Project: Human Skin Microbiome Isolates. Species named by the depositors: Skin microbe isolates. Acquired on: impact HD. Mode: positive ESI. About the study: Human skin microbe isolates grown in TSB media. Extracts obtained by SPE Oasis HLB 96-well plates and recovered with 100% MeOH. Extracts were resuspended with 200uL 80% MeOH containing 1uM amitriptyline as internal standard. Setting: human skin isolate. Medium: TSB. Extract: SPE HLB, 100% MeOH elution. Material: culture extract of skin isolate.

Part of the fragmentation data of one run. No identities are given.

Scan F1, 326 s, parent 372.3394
#质荷比  相对强度
130.9767  10
148.9888  5
223.0342  5
283.2509  100
284.2538  20
372.3413  5

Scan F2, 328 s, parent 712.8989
#质荷比  相对强度
86.0656  44
129.0776  27
143.0584  9
160.0215  8
173.1115  6
176.0147  8
187.1251  17
189.0658  10
199.1630  16
201.1055  31
203.0659  10
213.0504  8
229.1026  20
231.0637  100
232.0678  11
243.1289  7
247.0583  6
258.0962  21
266.1359  8
272.1515  7
274.1081  16
275.1961  9
284.1485  12
286.1294  19
300.1463  13
302.1044  45
303.1048  9
342.1917  9
385.2011  9
397.2386  6
399.1291  18
417.1382  52
418.1394  9
512.2173  7
530.2257  16
664.4116  6

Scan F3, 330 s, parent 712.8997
#质荷比  相对强度
84.0492  6
86.0657  35
129.0775  22
143.0589  6
159.0676  8
187.0521  6
187.1252  14
189.0675  12
199.1604  18
201.1040  31
203.0668  15
213.0522  7
219.0637  7
229.1018  18
231.0643  100
232.0661  13
233.0677  7
258.0928  22
272.1600  6
274.1082  11
284.1487  11
286.1304  27
300.1475  13
302.1048  42
342.1939  10
399.1290  14
417.1371  47
418.1384  8
422.2739  7
432.7681  6
502.2293  7
512.2078  6
530.2189  14
531.2234  7
537.4836  6
664.4215  8

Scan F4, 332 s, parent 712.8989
#质荷比  相对强度
86.0647  29
129.0759  15
143.0577  8
159.0690  9
173.1078  8
183.0925  6
187.1244  10
189.0659  7
199.1633  11
201.1048  34
203.0646  11
215.1239  7
227.1569  9
229.1020  17
231.0624  100
232.0663  7
247.0593  7
258.0967  15
274.1098  7
275.1131  7
284.1491  18
285.1443  6
286.1273  10
300.1437  16
302.1062  34
303.1100  9
342.1874  8
385.1972  9
399.1184  11
417.1378  49
418.1391  11
433.2634  8
502.2262  10
512.2209  7
530.2227  14
538.4958  6

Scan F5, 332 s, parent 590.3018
#质荷比  相对强度
86.0684  3
120.0503  3
244.0714  5
245.1118  3
311.2839  100
312.2866  21
313.2958  4
510.3408  7

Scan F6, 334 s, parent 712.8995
#质荷比  相对强度
86.0663  29
129.0770  14
147.0891  7
159.0697  6
173.1063  9
176.0166  8
187.1239  8
199.1600  13
201.1048  38
202.1079  7
203.0662  14
213.0526  6
227.1590  13
229.1025  25
231.0631  100
232.0691  9
243.1260  12
258.0952  21
274.1082  9
275.1930  7
284.1487  19
286.1269  20
300.1441  13
302.1053  47
342.1901  6
357.2018  6
385.1996  14
399.1247  22
417.1378  64
418.1385  10
422.2682  10
530.2218  14
531.2256  9
587.3087  7
665.4165  6
696.4066  6

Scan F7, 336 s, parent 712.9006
#质荷比  相对强度
86.0659  37
129.0758  22
159.0681  10
173.1070  11
176.0166  7
187.1241  12
194.9851  12
199.1614  12
201.1060  39
226.1053  7
227.1603  9
228.1530  9
229.1015  22
231.0635  100
232.0655  15
233.0607  16
247.0600  8
258.0937  23
274.1099  11
275.1944  10
284.1445  18
286.1282  26
300.1425  18
302.1058  35
342.1892  9
385.2000  10
397.2349  8
399.1249  22
400.1307  7
417.1350  48
418.1352  14
502.2331  9
530.2264  17
537.4875  9
538.4904  7
643.3126  7

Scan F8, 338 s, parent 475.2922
#质荷比  相对强度
147.0913  3
174.9931  3
251.0322  100
252.0367  16
307.0983  87
308.1012  15
363.1632  64
364.1677  22
381.1790  2
419.2225  3
473.3411  2

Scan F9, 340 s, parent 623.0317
#质荷比  相对强度
125.9660  4
269.9230  5
287.9344  5
289.9299  8
290.9153  6
291.9278  4
329.9473  4
331.9439  13
333.9401  4
351.9500  10
352.9361  4
353.9469  5
373.9558  4
393.9635  25
395.9602  4
413.9700  15
415.9659  14
455.9824  20
457.9782  6
475.9898  23
477.9852  39
478.9806  4
540.0034  100
541.0052  9
558.0149  34
623.0317  82

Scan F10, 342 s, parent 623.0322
#质荷比  相对强度
269.9229  4
289.9302  6
291.9264  4
331.9441  11
333.9395  4
351.9511  7
353.9465  5
393.9635  22
395.9597  5
413.9706  14
415.9655  14
455.9831  19
457.9779  6
475.9887  20
477.9848  37
478.9833  4
540.0036  100
541.0063  10
558.0151  32
623.0315  91

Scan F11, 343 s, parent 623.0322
#质荷比  相对强度
269.9237  5
287.9361  5
289.9320  6
290.9169  4
291.9279  4
329.9485  4
331.9443  11
333.9392  5
349.9563  4
351.9514  11
353.9453  4
373.9568  5
393.9640  25
395.9594  4
413.9707  13
415.9655  15
455.9831  19
457.9786  6
475.9898  23
477.9849  38
540.0036  100
541.0063  10
558.0152  35
623.0316  89

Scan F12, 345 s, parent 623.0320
#质荷比  相对强度
269.9232  4
287.9356  5
289.9297  6
290.9143  5
329.9475  4
331.9440  12
333.9395  4
351.9506  9
353.9454  5
373.9568  4
393.9641  26
395.9593  4
413.9702  16
415.9657  16
455.9836  20
457.9777  7
475.9897  23
477.9853  37
478.9823  4
540.0040  100
541.0060  8
558.0145  32
623.0307  79

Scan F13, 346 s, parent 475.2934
#质荷比  相对强度
147.0948  4
174.9934  3
251.0323  100
252.0349  23
269.0434  4
307.0979  99
308.1029  23
309.1062  3
325.1162  3
363.1634  71
364.1687  18
419.2280  7
473.3330  3

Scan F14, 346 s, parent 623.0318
#质荷比  相对强度
125.9656  4
269.9233  5
289.9312  8
290.9153  5
291.9274  4
311.9377  4
329.9478  5
331.9438  13
333.9391  4
351.9514  10
353.9451  5
373.9573  5
393.9634  24
395.9572  4
413.9701  15
415.9655  16
455.9817  21
457.9788  6
475.9888  22
477.9854  38
478.9832  4
540.0032  100
541.0051  10
558.0150  34
623.0312  86

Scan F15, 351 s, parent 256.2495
#质荷比  相对强度
74.0284  4
88.0452  12
97.0705  2
102.0631  17
116.0788  4
130.0974  5
130.9774  3
144.1146  2
172.1460  3
186.1636  2
200.1794  2
256.2491  100

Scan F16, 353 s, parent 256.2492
#质荷比  相对强度
83.0537  6
88.0444  6
93.0397  4
102.0617  12
116.0805  7
130.0986  5
167.1019  3
195.0920  5
256.2495  100

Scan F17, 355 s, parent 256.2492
#质荷比  相对强度
74.0272  3
83.0530  3
88.0448  12
102.0635  14
116.0790  3
172.1484  2
256.2485  100

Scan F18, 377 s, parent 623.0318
#质荷比  相对强度
269.9233  5
287.9358  4
289.9315  8
290.9141  4
291.9266  5
329.9469  4
331.9445  12
351.9525  9
353.9455  4
373.9589  4
393.9642  21
395.9608  5
413.9701  14
415.9678  14
455.9825  19
457.9785  6
475.9900  23
477.9850  37
478.9842  4
540.0040  100
541.0080  10
558.0153  31
623.0319  90

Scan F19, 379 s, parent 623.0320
#质荷比  相对强度
125.9663  4
269.9230  4
287.9355  4
289.9323  7
290.9159  5
331.9441  12
351.9508  8
353.9459  4
373.9561  4
393.9635  21
413.9706  14
415.9657  13
455.9834  17
457.9791  6
475.9900  22
477.9856  34
540.0038  100
541.0046  8
558.0150  29
623.0318  83

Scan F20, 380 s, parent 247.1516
#质荷比  相对强度
70.0312  5
83.0288  4
98.0305  6
120.0535  19
121.0563  4
124.0608  100
148.0627  24
149.0674  5
154.0505  16
165.0918  9
172.0928  5
189.0930  4

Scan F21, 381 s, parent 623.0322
#质荷比  相对强度
269.9235  4
287.9362  4
289.9311  8
290.9160  5
291.9265  5
329.9487  4
331.9440  13
333.9400  5
351.9520  9
353.9466  5
373.9555  4
391.9692  4
393.9633  24
395.9580  4
413.9714  14
415.9660  13
455.9836  20
457.9793  5
475.9903  21
477.9854  40
478.9857  4
540.0036  100
541.0067  9
558.0150  34
623.0322  92

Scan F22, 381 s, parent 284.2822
#质荷比  相对强度
83.0532  5
88.0437  9
95.0552  3
97.0705  6
102.0619  13
107.0583  4
135.0940  3
282.2024  3
284.2819  100

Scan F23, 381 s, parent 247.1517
#质荷比  相对强度
83.0275  8
103.0207  4
107.0327  11
120.0532  19
124.0605  100
125.0650  5
148.0644  28
149.0650  6
154.0516  12
165.0911  14
217.1149  4

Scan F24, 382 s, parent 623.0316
#质荷比  相对强度
269.9226  6
289.9305  6
290.9137  4
291.9272  4
331.9433  13
333.9416  5
351.9517  10
373.9569  5
393.9634  22
395.9590  4
413.9695  12
415.9655  16
455.9829  22
457.9787  6
475.9896  22
477.9850  37
540.0034  100
541.0066  8
558.0154  36
623.0317  95

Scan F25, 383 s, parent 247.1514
#质荷比  相对强度
98.0302  8
107.0273  4
120.0543  22
124.0607  100
125.0620  4
148.0631  21
153.0443  4
154.0517  24
165.0911  7
172.0909  4

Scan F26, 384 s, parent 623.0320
#质荷比  相对强度
269.9232  5
287.9354  5
289.9303  8
290.9153  4
291.9257  5
311.9381  5
329.9477  4
331.9432  12
351.9510  9
373.9579  4
393.9634  22
413.9703  14
415.9673  13
455.9829  20
457.9796  7
475.9896  24
477.9855  39
478.9846  4
540.0038  100
541.0056  10
558.0150  34
623.0319  99

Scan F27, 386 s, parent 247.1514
#质荷比  相对强度
70.0316  4
83.0279  5
98.0307  16
107.0330  12
120.0551  14
124.0612  100
148.0636  24
153.0475  6
154.0520  15
165.0930  12

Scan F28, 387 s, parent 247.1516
#质荷比  相对强度
65.9980  4
70.0309  4
83.0283  3
98.0322  4
107.0316  4
120.0551  15
124.0606  100
125.0605  8
148.0625  32
154.0510  15
165.0925  7
172.0895  4

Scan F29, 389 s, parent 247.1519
#质荷比  相对强度
70.0323  8
83.0288  8
98.0334  10
107.0330  8
120.0546  27
124.0607  100
125.0622  3
148.0634  19
149.0680  4
154.0493  10
165.0922  8
189.0979  4

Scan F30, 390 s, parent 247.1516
#质荷比  相对强度
98.0291  10
107.0314  9
120.0532  17
124.0603  100
125.0650  10
148.0637  28
154.0507  14
165.0940  9
189.0943  4
